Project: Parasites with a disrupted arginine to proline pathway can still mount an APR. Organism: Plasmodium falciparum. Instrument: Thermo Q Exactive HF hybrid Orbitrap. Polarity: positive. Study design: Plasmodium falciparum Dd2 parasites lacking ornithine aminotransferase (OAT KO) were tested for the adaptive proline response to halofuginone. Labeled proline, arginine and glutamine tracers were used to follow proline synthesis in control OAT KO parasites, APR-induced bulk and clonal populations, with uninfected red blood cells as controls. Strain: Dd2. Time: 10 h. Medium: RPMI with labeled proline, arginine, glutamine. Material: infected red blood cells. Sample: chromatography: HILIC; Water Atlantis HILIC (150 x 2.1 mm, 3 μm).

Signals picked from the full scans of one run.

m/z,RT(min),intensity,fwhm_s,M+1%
368.263,2.11,4.4e5,2,-
273.253,2.11,4.3e5,2,-
453.368,2.11,4.1e5,2,-
380.336,2.11,4.0e5,2,-
448.232,2.11,3.9e6,2,26
328.320,2.11,3.3e6,2,20
431.205,2.11,3.1e6,2,29
326.304,2.11,2.9e6,2,21
256.226,2.11,2.3e6,2,16
255.112,2.11,2.3e6,3,-
183.078,2.11,1.8e6,2,-
297.132,2.11,1.6e6,5,15
175.148,2.11,1.3e6,2,14
298.273,2.11,8.7e5,2,21
197.153,2.11,8.1e5,2,-
272.221,2.11,7.2e5,2,-
97.065,2.11,7.0e5,7,-
282.278,2.11,6.4e5,2,-
153.077,2.11,5.5e5,6,-
476.263,2.11,5.4e5,2,-
345.143,2.11,4.6e5,2,-
329.149,2.11,4.6e5,2,-
121.101,2.11,4.6e5,9,-
161.132,2.11,4.4e5,2,-
225.196,2.11,4.0e5,2,-
163.133,2.12,3.6e6,4,9
107.070,2.12,6.0e5,4,-
258.206,2.12,5.2e5,2,-
170.117,2.12,2.8e6,1,-
193.159,2.12,2.6e6,2,14
301.117,2.12,2.4e6,2,16
211.169,2.12,2.3e6,2,14
198.149,2.12,1.9e6,2,10
212.164,2.12,1.7e6,2,16
601.518,2.12,1.5e6,2,35
333.143,2.12,1.4e6,2,20
95.085,2.12,1.3e6,3,-
181.026,2.12,1.3e6,3,-
109.101,2.12,1.3e6,3,-
200.164,2.12,1.3e6,3,10
313.273,2.12,1.1e6,3,19
361.138,2.12,1.1e6,3,-
230.175,2.12,1.1e6,2,15
254.211,2.12,1.0e6,2,13
155.106,2.12,9.6e5,5,-
183.101,2.12,8.9e5,8,-
216.159,2.12,7.6e5,2,19
240.195,2.12,6.9e5,2,-
575.502,2.12,6.8e5,2,43
179.143,2.12,6.7e5,2,-
153.091,2.12,5.3e5,7,-
377.044,2.12,5.2e5,2,-
280.263,2.12,4.8e5,3,-
137.096,2.12,4.6e5,7,-
227.127,2.12,4.5e5,9,-
350.304,2.12,4.2e5,2,-
81.070,2.12,4.1e5,3,-
296.257,2.12,4.1e5,2,-
172.133,2.12,2.8e6,5,10
242.211,2.12,2.1e6,2,17
603.534,2.12,2.0e6,2,39
147.931,2.12,1.6e6,3,-
188.957,2.12,1.6e6,2,-
190.957,2.12,1.5e6,2,-
149.931,2.12,1.5e6,2,-
577.518,2.12,1.1e6,2,39
216.195,2.12,1.1e6,3,14
211.133,2.12,8.5e5,5,-
188.128,2.12,8.4e5,5,-
446.053,2.12,7.6e5,11,-
217.107,2.12,7.1e5,3,-
167.106,2.12,6.8e5,6,-
599.502,2.12,6.5e5,3,55
316.284,2.12,4.8e5,2,-
342.043,2.12,4.5e5,12,-
638.570,2.12,4.3e5,3,-
339.288,2.13,7.7e5,4,23
170.117,2.13,2.7e6,2,10
119.086,2.13,1.3e6,3,-
84.081,2.13,4.1e5,3,-
207.159,2.14,1.3e6,9,11
158.027,2.15,2.0e6,2,8
216.085,2.15,1.2e6,9,12
118.065,2.15,1.0e6,13,-
141.000,2.15,8.3e5,7,-
369.351,2.15,6.0e5,4,-
250.987,2.16,1.8e6,3,-
728.168,2.16,6.0e5,4,44
187.225,2.17,1.0e6,11,-
499.056,2.18,4.1e5,11,-
250.987,2.20,2.1e6,2,-
338.049,2.20,1.2e6,13,-
340.046,2.20,1.0e6,13,-
177.043,2.20,5.4e5,11,-
448.050,2.20,4.7e5,13,-
285.046,2.20,4.1e5,12,-
336.052,2.21,6.8e5,13,-
444.056,2.21,6.6e5,12,-
711.068,2.21,6.6e5,10,-
179.040,2.21,4.6e5,12,-
713.065,2.22,7.8e5,11,-
715.062,2.22,6.2e5,11,-
118.065,2.23,6.1e5,2,-
118.065,2.25,5.5e5,1,-
163.133,2.26,1.2e6,3,-
250.987,2.26,2.5e6,2,-
170.117,2.28,1.1e6,4,-
100.075,2.28,3.6e6,3,-
118.065,2.28,5.5e5,4,-
74.096,2.29,4.9e5,7,-
186.221,2.30,3.7e6,1,-
100.075,2.31,3.5e6,2,-
186.221,2.32,3.3e6,2,-
196.169,2.32,3.5e6,3,-
228.195,2.32,3.4e6,8,-
250.987,2.32,2.8e6,7,2
100.075,2.33,3.5e6,1,-
163.133,2.34,9.2e5,4,-
100.075,2.34,3.3e6,2,-
158.027,2.35,1.2e6,6,-
100.076,2.38,3.9e6,4,-
250.987,2.40,2.7e6,2,-
265.003,2.40,1.6e6,5,-
214.180,2.40,6.3e5,7,-
119.086,2.40,4.8e5,8,-
460.269,2.40,4.3e5,9,26
196.170,2.41,4.0e6,5,-
196.169,2.45,4.0e6,1,-
265.003,2.45,1.3e6,1,-
153.077,2.46,4.0e5,4,-
250.987,2.46,2.7e6,5,-
153.077,2.48,4.5e5,1,9
102.128,2.52,2.0e6,8,7
195.088,2.52,1.9e6,8,9
153.077,2.52,5.7e5,23,-
448.232,2.52,5.9e5,2,31
217.107,2.52,4.1e5,2,-
172.169,2.52,4.9e5,2,-
315.133,2.53,1.4e6,2,17
301.117,2.53,1.2e6,6,20
256.227,2.53,1.2e6,2,14
199.180,2.53,1.0e6,2,13
681.648,2.53,9.4e5,2,46
242.211,2.53,7.4e5,2,17
333.144,2.53,6.6e5,7,23
273.253,2.53,5.0e5,2,15
300.289,2.53,2.7e6,2,21
211.169,2.53,2.6e6,2,14
193.159,2.53,2.5e6,2,15
215.183,2.53,2.1e6,2,7
175.148,2.53,1.4e6,2,12
328.320,2.53,1.3e6,2,21
326.304,2.53,1.2e6,2,23
95.085,2.53,1.1e6,2,8
197.153,2.53,1.0e6,2,11
179.143,2.53,8.3e5,2,10
74.096,2.53,7.1e5,9,-
250.177,2.53,6.7e5,2,13
118.065,2.53,6.0e5,17,-
240.195,2.53,5.4e5,2,19
254.211,2.53,5.1e5,2,16
212.164,2.54,8.6e5,1,-
161.132,2.54,5.3e5,2,13
196.169,2.54,4.0e6,17,-
207.159,2.54,3.2e6,2,11
224.185,2.54,4.3e5,3,13
131.107,2.54,4.1e5,3,-
200.164,2.55,1.7e6,2,12
212.164,2.56,1.8e6,2,11
230.175,2.56,9.1e5,3,16
279.093,2.56,9.0e5,3,18
186.149,2.56,5.5e5,2,-
194.154,2.56,4.9e5,65,15
201.232,2.56,4.8e5,14,-
163.133,2.56,4.6e5,49,-
200.164,2.58,1.2e6,4,-
212.164,2.58,8.1e5,2,-
186.149,2.59,5.7e5,4,11
186.221,2.59,2.7e6,8,13
250.987,2.60,2.5e6,3,-
198.149,2.60,1.7e6,4,12
216.159,2.60,6.3e5,5,13
100.076,2.62,3.0e6,2,-
109.101,2.62,1.2e6,3,-
361.138,2.62,7.0e5,16,22
630.191,2.62,4.4e5,8,42
100.075,2.62,3.6e6,2,-
187.225,2.62,3.9e5,4,-
155.106,2.63,1.7e6,2,-
102.091,2.63,5.8e5,6,8
118.065,2.63,5.8e5,3,-
74.096,2.64,6.7e5,3,-
100.075,2.66,3.6e6,5,-
186.221,2.66,2.8e6,2,-
155.106,2.66,2.0e6,2,9
250.987,2.66,1.9e6,3,-
102.128,2.66,1.5e6,2,-
109.101,2.66,1.4e6,3,-
155.106,2.67,1.7e6,3,-
170.117,2.68,1.3e6,2,-
